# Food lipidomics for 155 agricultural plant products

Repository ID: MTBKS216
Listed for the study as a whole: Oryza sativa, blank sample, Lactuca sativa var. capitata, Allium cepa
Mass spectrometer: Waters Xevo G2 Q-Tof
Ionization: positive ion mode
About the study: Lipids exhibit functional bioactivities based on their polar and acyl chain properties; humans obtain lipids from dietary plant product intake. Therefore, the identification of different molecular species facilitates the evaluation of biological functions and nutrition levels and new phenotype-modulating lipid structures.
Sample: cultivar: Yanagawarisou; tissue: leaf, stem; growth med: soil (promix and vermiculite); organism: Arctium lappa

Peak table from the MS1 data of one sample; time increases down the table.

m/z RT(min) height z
691.517 8.65 6.0e2 -
783.569 8.65 5.6e2 -
941.812 8.65 4.9e2 -
712.694 8.65 3.0e2 -
395.370 8.66 9.9e2 -
907.522 8.66 4.7e2 -
872.566 8.67 1.2e3 -
751.722 8.67 5.2e2 -
716.529 8.67 5.1e2 -
795.509 8.67 4.7e2 -
139.122 8.67 3.1e2 -
863.789 8.67 3.0e2 -
673.474 8.68 6.8e2 -
682.646 8.68 5.7e2 1
796.529 8.68 2.9e2 -
692.644 8.69 3.1e2 -
758.574 8.70 1.1e3 -
147.936 8.70 8.5e2 -
183.151 8.70 3.9e2 -
926.831 8.71 5.9e2 -
691.496 8.71 5.6e2 -
695.449 8.71 4.8e2 -
149.027 8.71 4.0e2 -
715.513 8.72 9.5e2 -
688.494 8.72 6.3e2 -
575.503 8.72 5.2e2 -
217.194 8.72 5.1e2 -
697.479 8.72 4.5e2 -
203.183 8.72 2.9e2 -
188.959 8.72 9.1e2 -
908.528 8.72 6.3e2 1
691.628 8.72 6.1e2 -
784.578 8.72 4.3e2 -
862.788 8.73 8.8e2 -
893.547 8.73 7.7e2 -
712.510 8.73 6.8e2 -
697.498 8.73 4.8e2 -
840.754 8.73 3.8e2 -
826.770 8.74 5.2e2 -
279.159 8.74 2.9e2 -
708.649 8.74 5.7e2 -
191.179 8.74 5.4e2 -
841.746 8.74 5.1e2 -
392.286 8.74 4.6e2 -
784.597 8.74 4.0e2 -
190.957 8.75 1.0e3 -
782.574 8.75 6.9e2 -
716.518 8.75 5.9e2 -
392.290 8.75 5.9e2 -
758.546 8.75 4.2e2 -
1448.040 8.75 4.1e2 -
129.104 8.75 4.0e2 -
893.572 8.75 3.5e2 -
748.623 8.75 3.2e2 -
111.091 8.75 3.2e2 -
692.525 8.75 3.1e2 -
893.533 8.75 7.7e2 -
1047.887 8.75 4.8e2 -
125.109 8.75 4.5e2 -
1061.921 8.75 4.5e2 -
673.460 8.75 3.7e2 -
149.022 8.76 6.8e2 1
1062.911 8.76 6.6e2 -
535.505 8.76 3.4e2 -
695.458 8.76 8.5e2 -
1276.360 8.76 6.7e2 -
1281.387 8.76 3.3e2 -
170.130 8.76 1.3e3 -
688.478 8.76 7.4e2 -
759.574 8.76 6.2e2 -
338.342 8.76 5.9e2 -
907.528 8.76 5.1e2 -
760.591 8.76 4.7e2 -
716.543 8.76 4.3e2 -
128.106 8.76 4.2e2 -
852.817 8.76 3.3e2 -
692.512 8.76 3.3e2 -
1279.342 8.77 1.0e3 -
750.714 8.77 7.0e2 -
575.516 8.77 4.6e2 -
734.690 8.77 4.3e2 -
748.704 8.77 3.6e2 -
1319.386 8.77 3.6e2 -
575.492 8.77 4.0e2 -
866.801 8.77 3.9e2 -
114.090 8.77 3.6e2 -
780.559 8.78 5.1e2 -
167.032 8.78 4.3e2 -
749.620 8.78 3.5e2 -
691.508 8.78 6.0e2 -
732.664 8.79 9.7e2 -
1063.921 8.79 7.2e2 -
894.556 8.79 5.8e2 -
129.102 8.79 4.6e2 -
865.792 8.79 3.0e2 -
1279.362 8.79 1.0e3 1
1021.878 8.79 6.8e2 -
149.025 8.80 6.3e2 -
147.926 8.80 5.9e2 -
1282.364 8.80 3.2e2 -
